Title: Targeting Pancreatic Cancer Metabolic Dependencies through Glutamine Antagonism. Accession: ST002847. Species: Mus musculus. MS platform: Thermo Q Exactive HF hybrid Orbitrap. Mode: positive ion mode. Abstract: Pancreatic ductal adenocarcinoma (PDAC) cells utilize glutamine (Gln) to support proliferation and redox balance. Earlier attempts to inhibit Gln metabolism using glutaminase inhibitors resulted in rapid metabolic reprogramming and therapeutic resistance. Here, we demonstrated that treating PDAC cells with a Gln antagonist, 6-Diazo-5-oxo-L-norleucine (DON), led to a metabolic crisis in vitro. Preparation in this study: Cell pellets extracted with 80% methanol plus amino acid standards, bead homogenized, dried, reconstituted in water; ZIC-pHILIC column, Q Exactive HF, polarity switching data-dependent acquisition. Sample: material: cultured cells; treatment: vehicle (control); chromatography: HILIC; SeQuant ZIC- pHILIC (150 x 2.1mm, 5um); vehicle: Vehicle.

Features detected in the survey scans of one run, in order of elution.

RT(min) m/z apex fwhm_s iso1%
4.40 121.9025 8.2e4 23 -
4.40 121.9003 7.7e4 15 -
4.40 78.0118 7.1e4 19 -
4.40 93.7617 7.0e4 20 -
4.40 77.9865 6.3e4 25 -
4.40 124.1123 6.0e4 17 -
4.40 78.0663 4.8e4 24 -
4.40 78.0138 4.2e4 22 -
4.40 147.0550 3.7e4 42 -
4.40 77.9753 3.6e4 29 -
4.43 78.0323 2.3e5 9 -
4.43 78.0208 2.2e5 11 -
4.43 487.6331 2.1e5 24 -
4.43 122.6396 1.6e5 20 39
4.43 123.4732 1.5e5 10 -
4.43 816.6424 1.4e5 74 -
4.43 121.8818 1.2e5 11 -
4.43 121.9507 1.2e5 17 -
4.43 121.9115 1.0e5 13 -
4.43 78.0373 7.9e4 16 -
4.43 121.9046 7.8e4 26 -
4.43 78.0263 7.7e4 13 -
4.43 487.8132 7.5e4 21 -
4.43 122.8305 7.2e4 10 -
4.43 706.5911 6.7e4 14 -
4.43 93.7649 5.2e4 15 -
4.43 216.7244 5.1e4 21 -
4.43 125.0710 5.0e4 11 -
4.43 120.0481 4.4e4 15 -
4.45 78.0241 1.4e5 7 -
4.45 78.0346 1.4e5 7 -
4.45 121.9135 1.3e5 20 -
4.45 78.0128 1.2e5 6 -
4.45 78.0063 1.1e5 10 -
4.45 121.9356 1.1e5 17 -
4.45 78.0290 1.0e5 7 -
4.45 78.0276 9.1e4 20 -
4.45 121.9224 8.5e4 13 -
4.45 121.9233 7.6e4 13 -
4.45 123.2807 7.4e4 16 -
4.45 120.0812 6.8e4 16 -
4.45 531.4063 6.5e4 24 -
4.45 77.9984 6.0e4 15 -
4.45 121.9155 5.6e4 24 -
4.45 87.2647 5.0e4 26 -
4.45 78.0456 4.9e4 14 -
4.45 121.8186 4.7e4 22 -
4.45 77.9941 4.6e4 20 -
4.45 295.0853 4.3e4 20 -
4.45 310.3097 4.2e4 9 -
4.45 78.0003 4.1e4 31 -
4.45 78.0660 4.0e4 15 -
4.47 164.0817 2.3e5 21 -
4.47 487.6392 1.9e5 21 -
4.47 78.0095 1.8e5 7 -
4.47 78.0215 1.8e5 10 -
4.47 78.0339 1.3e5 13 -
4.47 78.0104 1.2e5 8 -
4.47 78.0441 1.2e5 6 -
4.47 77.9990 1.1e5 8 -
4.47 121.9178 1.1e5 20 -
4.47 121.9196 9.9e4 11 -
4.47 91.0295 6.8e4 376 -
4.47 335.1296 6.7e4 33 -
4.47 121.8800 6.6e4 23 -
4.47 78.0400 6.5e4 17 -
4.47 147.9835 6.3e4 121 -
4.47 77.9869 6.2e4 11 -
4.47 78.0141 5.9e4 8 -
4.47 761.6205 5.7e4 12 -
4.47 78.0381 5.0e4 22 -
4.47 280.2628 4.7e4 193 -
4.47 791.5591 4.4e4 11 -
4.47 628.6002 3.4e4 13 -
4.50 121.9521 1.0e5 26 -
4.50 120.0807 8.3e4 47 -
4.50 120.0637 6.7e4 18 -
4.50 151.0614 5.5e4 8 -
4.50 187.1266 4.2e4 9 -
4.52 123.0761 1.7e5 12 -
4.52 756.5878 6.0e4 13 -
4.52 213.0924 5.7e4 7 -
4.52 841.6485 4.3e4 16 -
4.52 727.3060 4.2e4 8 -
4.52 748.5793 4.2e4 35 -
4.52 581.5486 4.1e4 59 -
4.52 336.1795 3.9e4 40 -
4.52 731.5758 3.7e4 33 -
4.52 520.7342 3.4e4 7 -
4.54 78.0204 2.2e5 7 -
4.54 732.5878 1.9e5 120 -
4.54 78.0431 1.2e5 9 -
4.54 77.9978 1.2e5 15 -
4.54 705.5884 1.0e5 21 -
4.54 78.0357 7.7e4 28 -
4.54 97.0400 7.5e4 14 -
4.54 174.0548 7.1e4 37 -
4.54 105.9539 6.8e4 227 -
4.54 729.5600 4.1e4 22 -
4.54 226.0031 3.7e4 19 -
4.54 755.5751 3.5e4 16 -
4.56 123.0344 1.4e5 7 -
4.56 801.6175 5.6e4 20 -
4.56 169.0721 5.1e4 11 -
4.56 192.0689 4.6e4 9 -
4.56 210.0874 3.5e4 63 -
4.59 123.0065 2.1e5 9 -
4.59 121.9290 1.7e5 8 -
4.59 168.0957 1.2e5 11 -
4.59 691.5446 4.3e4 27 -
4.59 186.2214 4.1e4 93 -
4.61 125.0710 6.3e4 22 -
4.61 121.9357 3.9e4 12 -
4.63 125.0959 5.6e4 16 -
4.65 121.9299 1.3e5 8 -
4.65 121.8868 9.3e4 6 -
4.65 532.4376 6.9e4 146 -
4.65 121.8635 5.9e4 5 -
4.65 282.1190 5.4e4 20 -
4.65 153.0908 4.7e4 35 -
4.65 310.0410 4.5e4 25 -
4.65 152.1068 3.9e4 27 -
4.67 158.1538 6.8e4 32 -
4.67 726.5405 4.1e4 26 -
4.69 227.1748 3.9e4 127 -
4.69 121.9188 3.6e4 5 -
4.72 121.9229 3.7e4 8 -
4.74 708.5429 4.3e4 21 -
4.76 130.0321 5.4e4 33 -
4.76 69.0454 4.9e4 18 -
4.78 104.1073 1.7e5 140 -
4.78 212.0394 1.1e5 9 -
4.78 182.0403 6.2e4 35 -
4.78 734.6000 3.8e4 21 -
4.80 223.1075 1.0e5 33 -
4.83 213.0947 1.5e5 12 -
4.83 142.1226 1.3e5 41 -
4.83 251.0964 4.1e4 18 -
4.85 148.0966 1.4e5 20 -
4.85 193.1082 6.7e4 23 -
4.85 178.0333 5.6e4 29 -
4.85 126.0661 4.3e4 24 -
4.85 107.0857 4.0e4 59 -
4.87 148.0425 1.1e5 31 -
4.87 188.1279 1.1e5 45 -
4.89 115.0254 4.7e4 35 -
4.89 78.0425 3.7e4 14 -
4.91 212.1506 1.2e5 23 -
4.91 121.9046 9.1e4 5 -
4.91 84.0450 7.9e4 37 -
4.94 152.0497 1.2e5 28 -
4.94 86.0453 9.2e4 35 -
4.94 124.1119 9.2e4 52 -
4.94 78.0318 6.8e4 11 -
4.94 133.0358 6.8e4 33 -
4.94 171.1206 4.9e4 41 -
4.96 121.9058 9.5e4 6 -
4.98 145.9853 1.3e5 157 -
4.98 212.0380 1.2e5 11 -
4.98 242.2222 1.1e5 76 -
4.98 78.0083 6.5e4 7 -
4.98 112.0217 4.1e4 23 -
5.01 206.0245 1.2e5 62 -
5.01 179.0413 3.5e4 26 -
5.03 190.0503 5.1e4 76 -
5.05 78.0208 5.9e4 17 -
5.05 212.1636 3.6e4 22 -
5.08 398.2024 9.4e4 41 -
5.08 78.0099 6.5e4 8 -
5.10 253.1177 4.9e4 42 -
5.12 143.1542 5.4e4 42 -
5.14 212.0376 8.0e4 8 -
5.14 78.0327 7.3e4 8 -
5.16 121.9092 9.8e4 7 -
5.16 121.9308 8.4e4 12 -
5.16 78.0098 7.9e4 13 -
5.16 146.0269 6.1e4 30 -
5.16 326.2066 5.3e4 57 -
5.16 202.1797 4.5e4 50 -
5.16 212.2062 4.3e4 67 -
5.16 134.0811 3.6e4 23 -
5.19 134.0600 1.1e5 17 -
5.19 203.1388 8.5e4 39 -
5.19 78.0096 7.3e4 5 -
5.19 249.1845 3.9e4 106 -
5.21 121.0397 1.2e5 24 -
5.21 78.0320 7.7e4 5 -
5.21 487.6351 5.0e4 17 -
5.23 275.0811 8.3e4 27 -
5.23 121.8855 8.1e4 16 -
5.25 121.9298 8.1e4 21 -
5.25 214.2522 5.8e4 127 -
5.25 211.3654 4.1e4 32 -
5.28 121.9078 1.0e5 22 -
5.28 139.0501 9.9e4 27 -
5.30 78.0210 6.0e4 10 -
5.30 137.0457 5.8e4 24 -
5.30 216.0619 4.6e4 169 -
5.32 212.0397 1.2e5 16 -
5.32 121.9310 7.2e4 13 -
